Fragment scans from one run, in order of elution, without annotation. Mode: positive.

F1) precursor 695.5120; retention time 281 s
MZ=366.2819|INT=999
MZ=365.2773|INT=878
MZ=240.2347|INT=526
MZ=240.1027|INT=486
MZ=429.7897|INT=446
MZ=221.1349|INT=439
MZ=287.1816|INT=432
MZ=674.7854|INT=419
MZ=235.7923|INT=398
MZ=147.1204|INT=385
MZ=328.1245|INT=385
MZ=146.0938|INT=371
MZ=199.1267|INT=358
MZ=209.0835|INT=338
MZ=177.0938|INT=331
MZ=451.2802|INT=324
MZ=124.0786|INT=317
MZ=277.1923|INT=317

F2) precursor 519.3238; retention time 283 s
MZ=519.3289|INT=999
MZ=503.3339|INT=808
MZ=517.3116|INT=440
MZ=124.9046|INT=295
MZ=477.2997|INT=281
MZ=429.1996|INT=277
MZ=501.2786|INT=272
MZ=324.2029|INT=250
MZ=247.1510|INT=245
MZ=476.1872|INT=245
MZ=155.1103|INT=236
MZ=196.1077|INT=236
MZ=243.1002|INT=236
MZ=377.1904|INT=236
MZ=498.5053|INT=236
MZ=139.0294|INT=223
MZ=209.1323|INT=223
MZ=393.2007|INT=223

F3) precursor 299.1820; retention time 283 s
MZ=240.2331|INT=999
MZ=299.1820|INT=851
MZ=241.2428|INT=236
MZ=257.2456|INT=208
MZ=297.1623|INT=168
MZ=187.0725|INT=157
MZ=121.0642|INT=148
MZ=120.0328|INT=145
MZ=255.1272|INT=145
MZ=243.1777|INT=140
MZ=227.0547|INT=122
MZ=256.1041|INT=122
MZ=111.1163|INT=114
MZ=100.9778|INT=108
MZ=266.2644|INT=105
MZ=139.1091|INT=102
MZ=245.1432|INT=102
MZ=297.1383|INT=100

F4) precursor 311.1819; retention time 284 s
MZ=311.1824|INT=999
MZ=161.0986|INT=210
MZ=309.1943|INT=159
MZ=221.0401|INT=154
MZ=309.0992|INT=133
MZ=109.0989|INT=128
MZ=259.1196|INT=125
MZ=293.2027|INT=125
MZ=97.0605|INT=118
MZ=107.0464|INT=116
MZ=223.1304|INT=113
MZ=197.1152|INT=111
MZ=169.0818|INT=109
MZ=275.1976|INT=109
MZ=173.0933|INT=106
MZ=153.0204|INT=101
MZ=309.1382|INT=101
MZ=286.1503|INT=97

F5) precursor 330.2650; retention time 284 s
MZ=330.2631|INT=999
MZ=174.0662|INT=358
MZ=294.2191|INT=351
MZ=202.0779|INT=310
MZ=173.1038|INT=303
MZ=314.2713|INT=303
MZ=292.1132|INT=296
MZ=124.0431|INT=289
MZ=271.1955|INT=282
MZ=277.1755|INT=276
MZ=297.1761|INT=276
MZ=158.0190|INT=269
MZ=111.0848|INT=262
MZ=297.1520|INT=262
MZ=123.0387|INT=227
MZ=287.1140|INT=227
MZ=272.0831|INT=220
MZ=300.1306|INT=214

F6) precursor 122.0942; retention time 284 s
MZ=122.0949|INT=999
MZ=106.0664|INT=320
MZ=102.0305|INT=165
MZ=93.0402|INT=156
MZ=107.0732|INT=150
MZ=103.9494|INT=135
MZ=76.0963|INT=118
MZ=104.1260|INT=82
MZ=105.0113|INT=73

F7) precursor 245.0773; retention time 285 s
MZ=245.0771|INT=999
MZ=243.0537|INT=280
MZ=144.0658|INT=208
MZ=175.0629|INT=183
MZ=141.0526|INT=161
MZ=192.1315|INT=158
MZ=153.1239|INT=132
MZ=209.1180|INT=126
MZ=231.9755|INT=126
MZ=134.9992|INT=123
MZ=165.0201|INT=123
MZ=121.0161|INT=120
MZ=155.1104|INT=117
MZ=212.1103|INT=113
MZ=243.2399|INT=110
MZ=226.1799|INT=98
MZ=225.1067|INT=95
MZ=227.1658|INT=91

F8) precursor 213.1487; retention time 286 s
MZ=213.1450|INT=999
MZ=192.0818|INT=381
MZ=105.0551|INT=347
MZ=172.0972|INT=319
MZ=193.0844|INT=298
MZ=211.1375|INT=298
MZ=208.0659|INT=278
MZ=196.1357|INT=270
MZ=200.1306|INT=270
MZ=174.9997|INT=250
MZ=168.0225|INT=243
MZ=186.1536|INT=243
MZ=211.1144|INT=243
MZ=149.0920|INT=215
MZ=204.9969|INT=90

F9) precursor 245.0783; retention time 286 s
MZ=245.0801|INT=999
MZ=147.1287|INT=99
MZ=125.0983|INT=88
MZ=243.1189|INT=88
MZ=147.0842|INT=86
MZ=197.1963|INT=80
MZ=206.1841|INT=77
MZ=153.8784|INT=75
MZ=147.1107|INT=74
MZ=129.0695|INT=72
MZ=220.2686|INT=69
MZ=156.1930|INT=68
MZ=210.1467|INT=64
MZ=231.1547|INT=64
MZ=242.1950|INT=64
MZ=127.1502|INT=61
MZ=141.0029|INT=61
MZ=217.1897|INT=61

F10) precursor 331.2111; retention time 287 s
MZ=171.1024|INT=999
MZ=286.1504|INT=415
MZ=148.0658|INT=401
MZ=267.2495|INT=387
MZ=277.2187|INT=387
MZ=314.2692|INT=387
MZ=262.2270|INT=380
MZ=189.1080|INT=359
MZ=314.2051|INT=359
MZ=210.9929|INT=352
MZ=143.1016|INT=331
MZ=189.1307|INT=331
MZ=210.1525|INT=324
MZ=248.0123|INT=324
MZ=172.1050|INT=317
MZ=271.0894|INT=295
MZ=295.2306|INT=295
MZ=223.1074|INT=281

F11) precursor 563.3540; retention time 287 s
MZ=563.3507|INT=999
MZ=561.3427|INT=559
MZ=530.7517|INT=251
MZ=371.1502|INT=237
MZ=345.0931|INT=230
MZ=194.0813|INT=223
MZ=435.7641|INT=223
MZ=265.1569|INT=213
MZ=507.3114|INT=209
MZ=452.1981|INT=206
MZ=190.9993|INT=182
MZ=226.0273|INT=182
MZ=549.2879|INT=182
MZ=424.2621|INT=179
MZ=208.0659|INT=175
MZ=228.9722|INT=175
MZ=245.1433|INT=175
MZ=261.1227|INT=168

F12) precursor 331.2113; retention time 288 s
MZ=171.0991|INT=999
MZ=177.1651|INT=390
MZ=149.0579|INT=383
MZ=261.8885|INT=376
MZ=189.1088|INT=342
MZ=279.1937|INT=342
MZ=125.0893|INT=335
MZ=157.0846|INT=329
MZ=151.1060|INT=322
MZ=157.1171|INT=322
MZ=171.1194|INT=322
MZ=297.2583|INT=294
MZ=205.1621|INT=287
MZ=130.0798|INT=280
MZ=295.2201|INT=267
MZ=275.1612|INT=260
MZ=293.1174|INT=246
MZ=316.2642|INT=246

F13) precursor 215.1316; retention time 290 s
MZ=199.1322|INT=999
MZ=105.0562|INT=982
MZ=208.9913|INT=949
MZ=86.9648|INT=932
MZ=156.1357|INT=799
MZ=104.0407|INT=766
MZ=143.9917|INT=500
MZ=201.0127|INT=450
MZ=109.0968|INT=233
MZ=198.9160|INT=233
MZ=213.2073|INT=216

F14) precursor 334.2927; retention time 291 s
MZ=334.2948|INT=999
MZ=316.2816|INT=629
MZ=317.2841|INT=258
MZ=298.2738|INT=182
MZ=319.1985|INT=144
MZ=318.2924|INT=123
MZ=194.8641|INT=103
MZ=169.2036|INT=98
MZ=207.9943|INT=95
MZ=137.0559|INT=84
MZ=120.0626|INT=82
MZ=233.2353|INT=82
MZ=304.1021|INT=82
MZ=251.2355|INT=78
MZ=235.1633|INT=74
MZ=259.0398|INT=74
MZ=123.0764|INT=73
MZ=95.0845|INT=71

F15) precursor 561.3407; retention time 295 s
MZ=561.3395|INT=999
MZ=559.2953|INT=666
MZ=506.8093|INT=413
MZ=494.9701|INT=390
MZ=223.1668|INT=339
MZ=363.2102|INT=293
MZ=199.1266|INT=287
MZ=295.1690|INT=287
MZ=437.2401|INT=287
MZ=228.1296|INT=281
MZ=559.3450|INT=276
MZ=241.1059|INT=270
MZ=553.9247|INT=270
MZ=167.9605|INT=264
MZ=517.7237|INT=264
MZ=231.2545|INT=258
MZ=331.0221|INT=253
MZ=401.2888|INT=253

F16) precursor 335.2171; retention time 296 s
MZ=335.2176|INT=999
MZ=333.2073|INT=153
MZ=262.9977|INT=113
MZ=316.3113|INT=88
MZ=288.1469|INT=87
MZ=333.1664|INT=84
MZ=196.1244|INT=83
MZ=134.9529|INT=77
MZ=275.1282|INT=74
MZ=235.1295|INT=71
MZ=284.9799|INT=70
MZ=223.1044|INT=69
MZ=253.0682|INT=66
MZ=195.0667|INT=65
MZ=244.9991|INT=65
MZ=258.0826|INT=65
MZ=125.0938|INT=63
MZ=261.1869|INT=62

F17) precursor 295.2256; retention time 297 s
MZ=177.1626|INT=999
MZ=160.1340|INT=715
MZ=250.1795|INT=586
MZ=147.1155|INT=500
MZ=191.1422|INT=456
MZ=135.1101|INT=448
MZ=266.1053|INT=448
MZ=279.2314|INT=439
MZ=279.1405|INT=431
MZ=295.2247|INT=422
MZ=257.1594|INT=413
MZ=189.1224|INT=405
MZ=159.0213|INT=396
MZ=137.0954|INT=362
MZ=233.1621|INT=362
MZ=257.2488|INT=362
MZ=259.2099|INT=362
MZ=125.0960|INT=353

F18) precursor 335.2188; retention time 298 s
MZ=335.2167|INT=999
MZ=333.2058|INT=419
MZ=333.1729|INT=142
MZ=316.2044|INT=140
MZ=239.2011|INT=137
MZ=216.7823|INT=134
MZ=327.1483|INT=134
MZ=301.2282|INT=132
MZ=256.8438|INT=121
MZ=167.0719|INT=118
MZ=208.1120|INT=115
MZ=261.2386|INT=115
MZ=189.1527|INT=110
MZ=244.9970|INT=107
MZ=209.1238|INT=105
MZ=317.1997|INT=105
MZ=131.0214|INT=102
MZ=162.0602|INT=102

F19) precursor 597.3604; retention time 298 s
MZ=597.3533|INT=999
MZ=595.3450|INT=657
MZ=594.3368|INT=261
MZ=199.9167|INT=230
MZ=318.2960|INT=215
MZ=580.6298|INT=211
MZ=586.3026|INT=211
MZ=212.1481|INT=207
MZ=336.2243|INT=204
MZ=371.1849|INT=200
MZ=389.2252|INT=200
MZ=127.0739|INT=188
MZ=595.3964|INT=188
MZ=201.0552|INT=184
MZ=323.1361|INT=184
MZ=336.9875|INT=184
MZ=340.6913|INT=184
MZ=549.2975|INT=181

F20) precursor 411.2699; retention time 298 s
MZ=411.2760|INT=999
MZ=409.2483|INT=678
MZ=409.3307|INT=643
MZ=335.1923|INT=539
MZ=182.9632|INT=417
MZ=409.2101|INT=408
MZ=223.1402|INT=400
MZ=265.1811|INT=400
MZ=363.3129|INT=374
MZ=212.0872|INT=356
MZ=265.1260|INT=356
MZ=288.2417|INT=348
MZ=351.1667|INT=348
MZ=105.0645|INT=339
MZ=346.1609|INT=339
MZ=293.2097|INT=321
MZ=364.6836|INT=313
MZ=357.2422|INT=295

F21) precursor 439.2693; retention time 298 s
MZ=437.2567|INT=999
MZ=431.6526|INT=587
MZ=421.2832|INT=566
MZ=213.1494|INT=556
MZ=333.1622|INT=536
MZ=296.2267|INT=525
MZ=281.1525|INT=515
MZ=297.2072|INT=515
MZ=325.8214|INT=494
MZ=193.8790|INT=463
MZ=131.0832|INT=443
MZ=229.1198|INT=443
MZ=209.1229|INT=432
MZ=237.1451|INT=422
MZ=254.1905|INT=422
MZ=369.2052|INT=422
MZ=420.2952|INT=422
MZ=109.0699|INT=412

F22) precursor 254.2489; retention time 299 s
MZ=254.2461|INT=999
MZ=224.2358|INT=502
MZ=194.1203|INT=368
MZ=218.1090|INT=331
MZ=181.1212|INT=319
MZ=142.0781|INT=282
MZ=85.0306|INT=264
MZ=236.0952|INT=264
MZ=135.1265|INT=257
MZ=191.1425|INT=251
MZ=219.2155|INT=251
MZ=233.0865|INT=245
MZ=191.1123|INT=239
MZ=217.1137|INT=239
MZ=128.9633|INT=233
MZ=185.1504|INT=233
MZ=205.1571|INT=233
MZ=234.1542|INT=233

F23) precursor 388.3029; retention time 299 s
MZ=388.3053|INT=999
MZ=238.1485|INT=309
MZ=327.1737|INT=255
MZ=197.2244|INT=235
MZ=95.0826|INT=230
MZ=107.0815|INT=215
MZ=199.1381|INT=215
MZ=231.0491|INT=215
MZ=263.0917|INT=215
MZ=370.2654|INT=211
MZ=315.2251|INT=206
MZ=371.2810|INT=206
MZ=247.1419|INT=196
MZ=302.9857|INT=191
MZ=370.2195|INT=186
MZ=259.1648|INT=171
MZ=253.1383|INT=166
MZ=315.1014|INT=166

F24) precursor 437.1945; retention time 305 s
MZ=341.1799|INT=999
MZ=359.7366|INT=954
MZ=233.1561|INT=878
MZ=172.0450|INT=818
MZ=385.2146|INT=726
MZ=217.0460|INT=681
MZ=379.1644|INT=681
MZ=375.7077|INT=666
MZ=238.0132|INT=651
MZ=265.1907|INT=621
MZ=307.2615|INT=621
MZ=225.1454|INT=606
MZ=200.0433|INT=590
MZ=435.2359|INT=575
MZ=418.2044|INT=560
MZ=432.8731|INT=560
MZ=280.1791|INT=530
MZ=321.1570|INT=514

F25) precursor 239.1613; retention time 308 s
MZ=239.1627|INT=999
MZ=175.1104|INT=244
MZ=221.1262|INT=244
MZ=237.1661|INT=231
MZ=237.1207|INT=226
MZ=109.1032|INT=213
MZ=229.1289|INT=209
MZ=111.1185|INT=204
MZ=225.1725|INT=204
MZ=237.2150|INT=191
MZ=146.9757|INT=186
MZ=227.1059|INT=182
MZ=169.9215|INT=169
MZ=237.1432|INT=146
MZ=237.0992|INT=142
MZ=179.1471|INT=129
MZ=201.0665|INT=115
MZ=151.0500|INT=58

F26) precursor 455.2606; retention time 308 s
MZ=455.2547|INT=999
MZ=453.3016|INT=409
MZ=225.1396|INT=396
MZ=325.2003|INT=375
MZ=269.1401|INT=355
MZ=359.6576|INT=349
MZ=197.0958|INT=335
MZ=230.2480|INT=335
MZ=437.2738|INT=329
MZ=288.9180|INT=322
MZ=382.1897|INT=315
MZ=383.7203|INT=315
MZ=245.1435|INT=302
MZ=439.2863|INT=295
MZ=358.1193|INT=282
MZ=262.0688|INT=268
MZ=333.2168|INT=261
MZ=346.2462|INT=241

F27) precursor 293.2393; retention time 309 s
MZ=293.2401|INT=999
MZ=277.2207|INT=423
MZ=221.1232|INT=374
MZ=249.0635|INT=368
MZ=113.0592|INT=325
MZ=139.1093|INT=313
MZ=197.0539|INT=313
MZ=291.1288|INT=313
MZ=291.2501|INT=282
MZ=291.1550|INT=270
MZ=232.1363|INT=264
MZ=291.0498|INT=264
MZ=115.9578|INT=257
MZ=221.0289|INT=257
MZ=251.0715|INT=257
MZ=97.0626|INT=251
MZ=112.1089|INT=251
MZ=165.0867|INT=251

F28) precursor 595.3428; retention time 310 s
MZ=595.3423|INT=999
MZ=593.3221|INT=467
MZ=442.7137|INT=200
MZ=303.0031|INT=191
MZ=315.1757|INT=163
MZ=452.2301|INT=163
MZ=575.3440|INT=163
MZ=324.1819|INT=160
MZ=352.2719|INT=151
MZ=355.0715|INT=151
MZ=575.0090|INT=151
MZ=275.1254|INT=148
MZ=507.2672|INT=148
MZ=532.4824|INT=148
MZ=343.4228|INT=145
MZ=405.1340|INT=145
MZ=92.8772|INT=141
MZ=239.1017|INT=141

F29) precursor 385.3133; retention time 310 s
MZ=385.3183|INT=999
MZ=323.2079|INT=385
MZ=383.2602|INT=349
MZ=359.1862|INT=338
MZ=175.1184|INT=323
MZ=365.1782|INT=302
MZ=370.1506|INT=302
MZ=383.3268|INT=302
MZ=186.1294|INT=297
MZ=137.0397|INT=291
MZ=193.0321|INT=270
MZ=367.2234|INT=265
MZ=247.0825|INT=260
MZ=383.1788|INT=234
MZ=211.0539|INT=229
MZ=254.0955|INT=229
MZ=160.0951|INT=224
MZ=260.2072|INT=224

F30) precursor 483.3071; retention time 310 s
MZ=483.3055|INT=999
MZ=480.2681|INT=417
MZ=295.2412|INT=346
MZ=481.2538|INT=340
MZ=125.1007|INT=318
MZ=183.0845|INT=318
MZ=429.6622|INT=318
MZ=369.8176|INT=285
MZ=293.2304|INT=280
MZ=175.1500|INT=274
MZ=267.1631|INT=274
MZ=310.1924|INT=274
MZ=402.8938|INT=274
MZ=305.6766|INT=269
MZ=463.3208|INT=269
MZ=239.1232|INT=263
MZ=180.9927|INT=258
MZ=240.1584|INT=258

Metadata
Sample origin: Homo sapiens
Acquired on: maXis
Preparation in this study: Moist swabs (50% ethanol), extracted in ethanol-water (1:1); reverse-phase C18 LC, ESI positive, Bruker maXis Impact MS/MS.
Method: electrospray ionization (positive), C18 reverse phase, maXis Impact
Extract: ethanol-water (1:1)
Material: skin swab
Clinical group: healthy
Project: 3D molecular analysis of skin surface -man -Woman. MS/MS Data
